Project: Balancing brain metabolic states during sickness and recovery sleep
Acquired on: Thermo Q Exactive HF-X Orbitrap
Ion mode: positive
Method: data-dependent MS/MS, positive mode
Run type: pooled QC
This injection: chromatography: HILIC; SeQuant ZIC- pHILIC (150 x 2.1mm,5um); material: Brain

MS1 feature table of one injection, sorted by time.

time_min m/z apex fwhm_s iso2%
2.92 136.087 2.0e6 2 -
2.92 138.102 1.7e6 2 -
2.92 400.341 1.6e6 10 -
2.92 176.093 1.3e6 2 -
2.92 84.056 1.3e6 5 -
2.92 178.109 1.2e6 2 -
2.92 125.082 1.1e6 5 -
2.92 544.339 1.1e6 7 -
2.92 190.108 1.1e6 3 -
2.92 99.092 1.1e6 14 -
2.92 109.076 1.1e6 4 -
2.92 95.060 9.7e5 2 -
2.92 398.326 8.7e5 6 -
2.92 167.093 8.1e5 7 -
2.92 179.093 5.9e5 3 -
2.93 130.086 4.1e6 9 -
2.93 196.064 3.6e6 3 -
2.93 454.292 1.6e6 6 -
2.93 361.044 1.5e6 3 -
2.93 520.339 9.9e5 4 -
2.93 574.233 9.3e5 3 -
2.93 95.085 5.7e5 12 -
2.93 231.124 5.1e5 8 -
2.94 310.177 4.3e6 3 -
2.94 372.310 3.4e6 4 -
2.94 219.134 2.8e6 3 -
2.94 176.037 2.7e6 3 -
2.94 146.117 2.6e6 4 -
2.94 203.206 2.4e6 3 -
2.94 148.042 2.2e6 4 -
2.94 378.070 1.9e6 3 -
2.94 142.122 1.7e6 4 -
2.94 314.180 1.5e6 3 -
2.94 494.323 1.5e6 3 -
2.94 343.295 1.4e6 4 -
2.94 370.294 1.4e6 3 -
2.94 81.070 1.1e6 3 -
2.94 229.154 9.7e5 3 -
2.94 228.123 7.3e5 7 -
2.94 186.149 7.0e5 7 -
2.94 242.284 6.6e5 7 -
2.94 219.174 6.4e5 8 -
2.95 201.344 6.3e6 3 -
2.95 203.021 6.1e6 3 -
2.95 323.169 5.0e6 3 -
2.95 203.018 4.0e6 5 -
2.95 344.260 4.0e6 3 -
2.95 201.347 3.4e6 5 -
2.95 189.123 2.9e6 3 -
2.95 298.186 2.9e6 3 -
2.95 80.049 2.8e6 3 -
2.95 123.454 2.8e6 2 -
2.95 122.658 2.8e6 2 -
2.95 344.279 2.5e6 3 -
2.95 253.128 2.4e6 3 -
2.95 96.044 2.4e6 3 -
2.95 184.169 2.4e6 3 -
2.95 188.128 2.1e6 3 -
2.95 270.154 2.0e6 3 -
2.95 119.060 1.8e6 3 -
2.95 147.076 1.8e6 4 -
2.95 187.096 1.7e6 3 -
2.95 85.065 1.6e6 5 -
2.95 97.040 1.6e6 4 -
2.95 139.050 1.3e6 3 -
2.95 147.065 1.2e6 3 -
2.95 182.048 1.1e6 4 -
2.95 512.242 9.5e5 4 -
2.95 240.232 8.9e5 3 -
2.95 66.537 8.3e5 3 -
2.95 166.063 8.3e5 3 -
2.95 262.110 7.9e5 4 -
2.95 488.141 7.7e5 6 -
2.95 310.222 7.3e5 3 -
2.95 172.097 6.4e5 5 -
2.95 164.082 6.1e5 4 -
2.95 239.103 6.1e5 3 -
2.95 169.086 5.4e5 7 -
2.96 209.102 4.8e6 4 -
2.96 254.159 4.8e6 3 -
2.96 127.050 2.9e6 4 -
2.96 177.087 2.7e6 4 -
2.96 226.128 2.6e6 3 -
2.96 170.117 2.2e6 3 -
2.96 309.154 1.9e6 3 -
2.96 154.050 1.6e6 4 -
2.96 368.227 1.2e6 2 -
2.96 204.123 1.1e6 4 -
2.96 402.211 1.1e6 3 -
2.96 305.159 9.0e5 3 -
2.96 110.060 8.1e5 5 -
2.96 458.195 7.1e5 3 -
2.96 260.160 6.6e5 3 -
2.96 107.085 6.2e5 5 -
2.96 144.065 5.6e5 4 -
2.96 97.064 5.5e5 5 -
2.96 360.201 5.3e5 3 -
2.96 111.055 4.9e5 17 -
2.96 159.065 4.8e5 5 -
2.96 111.080 4.7e5 11 -
